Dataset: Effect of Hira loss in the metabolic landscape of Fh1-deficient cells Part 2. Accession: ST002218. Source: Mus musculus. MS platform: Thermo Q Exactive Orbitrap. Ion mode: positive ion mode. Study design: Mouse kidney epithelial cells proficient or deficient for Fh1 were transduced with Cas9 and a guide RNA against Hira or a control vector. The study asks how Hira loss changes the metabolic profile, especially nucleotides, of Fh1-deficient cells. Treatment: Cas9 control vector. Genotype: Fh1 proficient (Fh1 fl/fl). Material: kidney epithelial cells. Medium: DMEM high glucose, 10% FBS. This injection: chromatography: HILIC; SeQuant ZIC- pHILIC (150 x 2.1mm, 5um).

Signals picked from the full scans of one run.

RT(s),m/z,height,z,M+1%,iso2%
208,440.067,1.2e5,-,-,-
208,442.064,1.2e5,-,-,-
209,115.063,9.1e5,-,-,-
209,158.117,5.4e5,-,-,-
209,352.198,3.4e5,-,-,-
209,307.143,2.8e5,-,-,-
209,229.155,2.3e5,-,-,-
209,247.227,1.2e5,-,-,-
210,166.072,7.9e5,-,-,-
210,302.305,3.8e5,1,26,-
210,137.046,3.1e5,-,-,-
210,114.034,1.6e5,-,-,-
210,86.071,1.3e5,-,-,-
211,189.073,1.5e5,-,-,-
211,427.154,1.3e5,-,-,-
211,657.254,1.1e5,-,-,-
211,103.131,1.1e5,-,-,-
213,788.613,1.9e5,-,-,-
213,268.154,1.1e5,-,-,-
214,300.289,7.5e5,-,-,-
214,174.992,1.9e5,-,-,-
214,91.054,1.6e5,-,-,-
214,734.562,1.3e5,-,-,-
214,810.598,1.2e5,-,-,-
214,405.190,1.1e5,-,-,-
214,252.048,1.1e5,-,-,-
214,212.124,1.1e5,-,-,-
215,166.107,7.7e5,-,-,-
215,104.057,5.8e5,-,-,-
215,120.093,3.7e5,-,-,-
215,212.103,3.0e5,-,-,-
215,569.314,1.7e5,-,-,-
215,212.061,1.6e5,-,-,-
215,186.124,1.5e5,-,-,-
217,79.021,1.1e6,-,-,-
217,166.027,8.6e5,-,-,-
217,166.147,7.7e5,-,-,-
217,237.087,4.5e5,-,-,-
217,492.087,4.0e5,-,-,-
217,120.090,3.5e5,-,-,-
217,120.118,3.3e5,-,-,-
217,294.154,2.9e5,-,-,-
217,556.362,2.0e5,-,-,-
217,550.708,1.5e5,-,-,-
217,212.012,1.5e5,-,-,-
217,496.081,1.4e5,-,-,-
218,377.174,1.3e6,1,18,-
218,760.584,9.4e5,-,-,-
218,758.569,5.8e5,1,58,-
218,212.105,4.8e5,-,-,-
218,494.084,4.5e5,-,-,-
218,148.076,4.5e5,-,-,-
218,261.121,3.5e5,-,-,-
218,77.038,3.2e5,-,-,-
218,259.069,2.8e5,-,-,-
218,730.537,2.5e5,-,-,-
218,332.170,2.0e5,-,-,-
218,172.075,1.9e5,-,-,-
218,353.147,1.2e5,-,-,-
219,210.050,1.1e6,-,-,-
219,188.068,6.9e5,-,-,-
219,786.599,4.9e5,1,63,-
219,331.165,3.3e5,-,-,-
219,478.254,2.6e5,1,30,-
219,422.184,2.3e5,-,-,-
219,470.238,2.2e5,-,-,-
219,119.073,2.1e5,-,-,-
219,784.582,2.1e5,-,-,-
219,301.293,1.8e5,-,-,-
219,93.070,1.8e5,-,-,-
219,142.948,1.1e5,-,-,-
219,393.201,1.1e5,-,-,-
220,193.095,1.2e6,-,-,-
220,548.296,7.0e5,1,38,-
220,421.137,5.5e5,-,-,-
220,91.054,4.1e5,-,-,-
220,119.069,3.8e5,-,-,-
220,568.311,3.2e5,-,-,-
220,102.046,2.8e5,-,-,-
220,161.107,2.6e5,-,-,-
220,105.070,2.5e5,-,-,-
220,384.176,2.5e5,-,-,-
220,512.249,2.4e5,-,-,-
220,505.221,2.4e5,-,-,-
220,201.087,2.2e5,-,-,-
220,212.128,2.0e5,-,-,-
222,166.098,1.2e6,-,-,-
222,166.072,9.5e5,-,-,-
222,120.077,8.2e5,-,-,-
222,203.103,8.1e5,-,-,-
222,166.062,7.7e5,-,-,-
222,166.065,7.4e5,-,-,-
222,120.088,5.6e5,-,-,-
222,120.066,4.3e5,-,-,-
222,120.044,4.2e5,-,-,-
222,761.588,3.9e5,-,-,-
222,166.113,2.7e5,-,-,-
222,166.049,2.5e5,-,-,-
222,166.052,2.5e5,-,-,-
222,718.572,1.6e5,-,-,-
222,410.183,1.5e5,-,-,-
222,226.082,1.5e5,-,-,-
222,120.103,1.4e5,-,-,-
222,175.108,1.2e5,-,-,-
223,121.078,7.5e5,-,-,-
223,98.984,5.7e5,-,-,-
223,339.621,4.5e5,-,-,-
223,120.095,3.4e5,-,-,-
223,261.144,3.0e5,-,-,-
223,166.120,2.4e5,-,-,-
223,241.079,2.1e5,-,-,-
223,160.097,2.1e5,-,-,-
223,354.035,1.7e5,-,-,-
223,425.178,1.6e5,-,-,-
223,389.257,1.5e5,-,-,-
224,447.160,2.6e5,-,-,-
224,279.180,1.2e5,-,-,-
224,73.065,1.2e5,-,-,-
225,446.168,4.9e5,-,-,-
225,446.218,3.9e5,-,-,-
225,77.038,2.2e5,-,-,-
225,445.666,1.7e5,-,-,-
225,424.186,1.6e5,-,-,-
225,521.335,1.5e5,-,-,-
225,212.178,1.3e5,-,-,-
225,251.054,1.1e5,-,-,-
225,756.553,1.1e5,-,-,-
225,252.188,1.1e5,-,-,-
227,281.140,6.7e5,-,-,-
227,88.076,5.5e5,-,-,-
227,227.139,2.8e5,-,-,-
227,298.166,1.9e5,-,-,-
227,427.154,1.8e5,-,-,-
227,280.144,1.6e5,-,-,-
227,186.076,1.5e5,-,-,-
227,298.114,1.3e5,-,-,-
228,137.081,5.0e5,-,-,-
228,461.139,2.8e5,-,-,-
228,305.251,2.3e5,-,-,-
228,275.103,2.2e5,-,-,-
228,139.098,1.2e5,-,-,-
228,275.258,1.2e5,-,-,-
228,356.154,1.2e5,-,-,-
229,212.084,5.1e5,-,-,-
229,656.252,4.8e5,-,-,-
229,212.064,2.1e5,-,-,-
229,127.087,1.6e5,-,-,-
229,178.107,1.6e5,-,-,-
229,150.112,1.0e5,-,-,-
230,79.021,9.8e5,-,-,-
230,216.066,2.6e5,-,-,-
230,405.201,1.5e5,-,-,-
232,86.096,1.0e6,-,-,-
232,191.085,7.8e5,1,8,-
232,212.078,1.3e5,-,-,-
232,177.069,1.2e5,-,-,-
232,246.133,1.1e5,-,-,-
233,315.158,4.0e5,-,-,-
233,105.074,2.0e5,-,-,-
233,330.060,1.5e5,-,-,-
233,486.281,1.5e5,-,-,-
233,130.159,1.1e5,-,-,-
233,183.101,1.0e5,-,-,-
234,79.021,9.1e5,-,-,-
236,88.076,5.4e5,-,-,-
237,112.050,5.7e5,-,-,-
237,262.165,5.1e5,1,16,15
237,158.081,2.2e5,-,-,-
237,404.236,2.1e5,-,-,-
237,530.142,1.8e5,-,-,-
237,139.050,1.1e5,-,-,-
237,361.222,1.1e5,-,-,-
238,342.202,2.8e5,-,-,-
238,242.158,1.2e5,-,-,-
238,329.159,1.1e5,-,-,-
239,88.076,6.9e5,-,-,-
239,212.086,5.1e5,-,-,-
239,144.102,4.6e5,-,-,-
239,137.046,2.5e5,-,-,-
239,319.054,2.4e5,-,-,-
239,146.027,1.7e5,-,-,-
239,246.124,1.7e5,-,-,-
239,102.055,1.3e5,-,-,-
239,212.010,1.3e5,-,-,-
239,245.150,1.1e5,-,-,-
241,228.098,7.7e5,1,11,-
241,201.123,1.5e5,-,-,-
241,191.111,1.5e5,-,-,-
241,89.071,1.3e5,-,-,-
242,300.201,1.4e5,-,-,-
243,159.113,5.5e5,-,-,-
243,167.163,1.6e5,-,-,-
244,132.095,6.7e5,-,-,-
244,161.092,2.4e5,-,-,-
244,76.076,1.4e5,-,-,-
244,180.102,1.0e5,-,-,-
246,371.237,4.6e5,-,-,-
246,380.173,1.1e5,-,-,-
247,439.185,2.1e5,-,-,-
247,436.254,2.1e5,-,-,-
